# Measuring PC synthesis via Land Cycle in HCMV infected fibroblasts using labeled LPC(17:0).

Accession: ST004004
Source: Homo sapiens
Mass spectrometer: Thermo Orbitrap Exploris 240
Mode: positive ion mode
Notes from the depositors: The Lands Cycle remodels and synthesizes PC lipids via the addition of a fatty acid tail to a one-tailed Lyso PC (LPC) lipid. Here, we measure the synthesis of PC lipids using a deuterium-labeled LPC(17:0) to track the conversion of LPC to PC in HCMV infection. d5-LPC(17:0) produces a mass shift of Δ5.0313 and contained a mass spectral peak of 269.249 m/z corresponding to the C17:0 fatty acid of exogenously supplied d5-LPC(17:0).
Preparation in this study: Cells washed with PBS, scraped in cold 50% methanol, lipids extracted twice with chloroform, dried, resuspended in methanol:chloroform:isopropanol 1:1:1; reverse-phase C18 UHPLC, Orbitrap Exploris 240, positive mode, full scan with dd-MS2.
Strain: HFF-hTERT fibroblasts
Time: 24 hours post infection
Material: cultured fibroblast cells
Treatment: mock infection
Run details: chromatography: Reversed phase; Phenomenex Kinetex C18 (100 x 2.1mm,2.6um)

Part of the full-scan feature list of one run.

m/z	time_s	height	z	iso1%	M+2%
757.5376	390	5.1e5	1	48	-
813.4974	390	2.0e5	-	-	-
419.2621	390	1.0e5	-	-	-
1051.6954	390	8.3e4	-	-	-
962.6697	390	7.2e4	-	-	-
568.4570	391	8.8e5	1	37	-
795.5838	391	1.0e5	-	-	-
422.2173	391	9.7e4	-	-	-
1026.6931	391	9.0e5	1	59	15
366.3731	391	6.0e5	1	38	-
885.6460	391	3.6e5	1	57	-
866.5741	391	2.7e5	1	80	-
791.5293	391	1.6e5	-	-	-
828.5607	391	1.6e5	-	-	-
801.5525	392	6.4e5	1	49	-
1048.6751	392	6.3e5	1	59	29
808.5126	392	6.3e5	-	-	-
933.5465	392	4.8e5	-	-	-
761.5157	392	2.7e5	-	-	-
871.5311	392	2.4e5	1	49	-
830.4940	392	2.2e5	-	-	-
589.5189	392	2.1e5	1	40	-
849.5495	392	1.8e5	-	-	-
955.5276	392	1.6e5	-	-	-
551.5033	392	1.4e5	-	-	-
914.5754	392	1.3e5	-	-	-
935.5525	392	1.3e5	-	-	-
686.4745	392	7.0e4	-	-	-
662.4758	393	8.8e5	1	45	-
699.5407	393	3.4e5	1	45	-
963.7457	393	2.9e5	1	52	-
750.5046	393	2.9e5	-	-	-
844.6136	393	2.2e5	1	70	-
651.5349	393	2.1e5	1	46	-
896.5341	393	2.1e5	-	-	-
785.5135	393	1.5e5	-	-	-
843.5945	393	1.4e5	-	-	-
722.5865	393	1.3e5	-	-	-
912.5677	393	1.2e5	-	-	-
616.4625	393	9.3e4	-	-	-
479.3196	393	9.3e4	-	-	-
782.5697	393	8.9e4	-	-	-
626.2346	393	8.3e4	-	-	-
890.5752	393	5.2e5	1	60	-
798.5637	393	4.0e5	-	-	-
441.2248	393	2.9e5	-	-	-
431.3520	393	2.8e5	-	-	-
209.1172	393	2.5e5	-	-	-
613.5190	393	2.3e5	-	-	-
952.5938	393	2.0e5	-	-	-
822.5631	393	1.6e5	-	-	-
480.4048	393	1.6e5	-	-	-
483.2716	393	1.5e5	-	-	-
520.5085	393	1.5e5	-	-	-
562.4099	393	1.3e5	-	-	-
782.5356	393	1.2e5	-	-	-
650.5117	393	1.2e5	-	-	-
719.0229	393	1.0e5	-	-	-
238.2527	393	9.2e4	-	-	-
656.5816	393	9.1e4	-	-	-
850.5957	393	8.7e4	-	-	-
492.4266	393	8.6e4	-	-	-
741.5511	394	6.8e5	-	-	-
463.3781	394	6.2e5	1	24	-
445.3677	394	3.9e5	1	32	-
684.4573	394	2.7e5	-	-	-
735.4999	394	2.7e5	-	-	-
756.4789	394	2.4e5	1	36	-
915.7234	394	2.3e5	-	-	-
831.6949	394	2.2e5	1	35	-
825.5835	394	1.8e5	-	-	-
687.2014	394	1.8e5	-	-	-
490.4617	394	1.8e5	-	-	-
788.4747	394	1.5e5	-	-	-
831.4978	394	1.4e5	-	-	-
485.2725	394	1.3e5	-	-	-
460.3058	394	1.2e5	-	-	-
784.4638	394	1.2e5	-	-	-
662.5125	394	1.1e5	-	-	-
520.4209	394	1.1e5	-	-	-
715.5561	394	9.8e4	-	-	-
274.2741	394	7.9e4	-	-	-
494.4117	394	7.4e4	-	-	-
341.3049	394	7.3e4	-	-	-
760.5127	395	4.8e5	-	-	-
895.5305	395	2.7e5	-	-	-
751.5081	395	1.5e5	-	-	-
1061.6788	395	1.3e5	-	-	-
471.2140	395	6.7e4	-	-	-
811.4821	395	1.6e5	-	-	-
873.5490	395	1.5e5	1	74	-
448.2690	395	1.0e5	-	-	-
655.6353	395	9.5e4	-	-	-
427.1726	395	9.5e4	-	-	-
794.4924	396	4.8e5	1	45	-
734.5706	396	3.9e5	-	-	-
819.5948	396	3.7e5	-	-	-
536.5037	396	3.2e5	1	45	-
1038.6939	396	2.9e5	-	-	-
708.5342	396	2.4e5	-	-	-
1255.7876	396	1.8e5	-	-	-
842.5886	396	1.8e5	-	-	-
786.5627	396	1.5e5	-	-	-
763.5681	396	1.3e5	-	-	-
576.4962	396	1.3e5	-	-	-
916.7277	396	1.2e5	-	-	-
742.4782	396	1.2e5	-	-	-
905.5127	396	2.1e5	-	-	-
1277.7712	396	2.1e5	-	-	-
1060.6744	396	2.0e5	-	-	-
758.4732	396	1.6e5	-	-	-
764.5777	396	1.6e5	-	-	-
464.2641	396	1.1e5	-	-	-
554.5145	396	1.1e5	-	-	-
823.5450	397	4.4e5	1	42	-
470.3685	397	2.1e5	-	-	-
875.4987	397	1.4e5	-	-	-
962.6690	397	1.3e5	-	-	-
601.5190	398	8.7e5	1	39	-
861.5481	398	7.4e5	1	47	18
818.5904	398	7.3e5	-	-	-
881.5137	398	4.3e5	1	71	-
469.3651	398	3.9e5	-	-	-
824.5795	398	3.5e5	-	-	-
732.4544	398	2.1e5	-	-	-
938.6693	398	1.7e5	1	79	-
748.5134	398	1.6e5	-	-	-
365.3050	398	1.4e5	-	-	-
834.2390	398	1.3e5	-	-	-
804.5119	398	1.2e5	-	-	-
689.4949	398	7.7e5	-	-	-
548.5034	398	7.3e5	1	31	-
736.4903	398	6.4e5	1	42	-
423.2142	398	2.2e5	-	-	-
536.1652	398	2.2e5	-	-	-
802.5369	398	2.0e5	1	48	-
921.5466	398	1.6e5	-	-	-
1259.8001	398	1.5e5	1	100	-
534.4881	398	1.4e5	-	-	-
727.0058	398	1.2e5	-	-	-
639.5338	398	1.1e5	-	-	-
770.4962	398	1.1e5	-	-	-
506.4565	398	9.6e4	-	-	-
521.3659	398	9.3e4	-	-	-
710.4732	399	5.5e5	1	58	-
916.5911	399	2.6e5	1	59	-
437.2727	399	1.3e5	-	-	-
782.4943	400	2.9e5	-	-	-
800.5197	400	1.9e5	-	-	-
447.3468	400	1.6e5	-	-	-
625.2371	400	1.3e5	-	-	-
266.2842	400	8.6e5	1	18	-
738.5486	400	7.7e5	1	45	-
712.4917	400	6.4e5	1	34	-
716.5656	400	6.3e5	1	40	-
376.2119	400	5.0e5	-	-	-
698.5569	400	3.4e5	1	71	-
478.3163	400	3.2e5	-	-	-
735.5728	400	1.9e5	-	-	-
795.5505	400	1.9e5	-	-	-
359.2047	400	1.8e5	-	-	-
502.3527	400	1.7e5	-	-	-
722.5701	400	1.4e5	-	-	-
820.5075	401	4.5e5	-	-	-
767.5411	401	3.8e5	-	-	-
1209.7821	401	3.5e5	1	69	-
715.5081	401	3.3e5	-	-	-
1231.7653	401	2.7e5	-	-	-
827.5986	401	2.5e5	-	-	-
513.5068	401	2.2e5	-	-	-
734.4723	401	1.6e5	-	-	-
548.4669	401	1.4e5	-	-	-
739.5110	401	1.4e5	-	-	-
788.5215	401	1.3e5	-	-	-
737.5540	401	1.3e5	-	-	-
547.4716	401	1.1e5	-	-	-
931.5282	401	6.8e5	-	-	-
777.5248	401	1.9e5	-	-	-
837.4973	401	1.3e5	-	-	-
836.5397	401	1.0e5	-	-	-
864.6400	402	3.8e5	-	-	-
490.1463	402	3.4e5	-	-	-
901.5149	402	3.1e5	-	-	-
355.0700	402	2.7e5	-	-	-
489.2244	402	1.8e5	-	-	-
989.6890	402	1.8e5	-	-	-
299.0616	402	1.7e5	-	-	-
401.0755	403	9.7e5	-	-	-
466.1400	403	9.4e5	-	-	-
907.5286	403	7.1e5	1	67	-
489.1461	403	6.4e5	-	-	-
343.0145	403	5.8e5	-	-	-
225.0429	403	5.7e5	-	-	-
964.6845	403	4.2e5	1	68	-
324.9866	403	4.0e5	-	-	-
227.0223	403	2.8e5	-	-	-
886.6232	403	2.1e5	-	-	-
801.5858	403	1.7e5	-	-	-
856.5103	403	1.6e5	-	-	-
342.0170	403	7.7e5	-	-	-
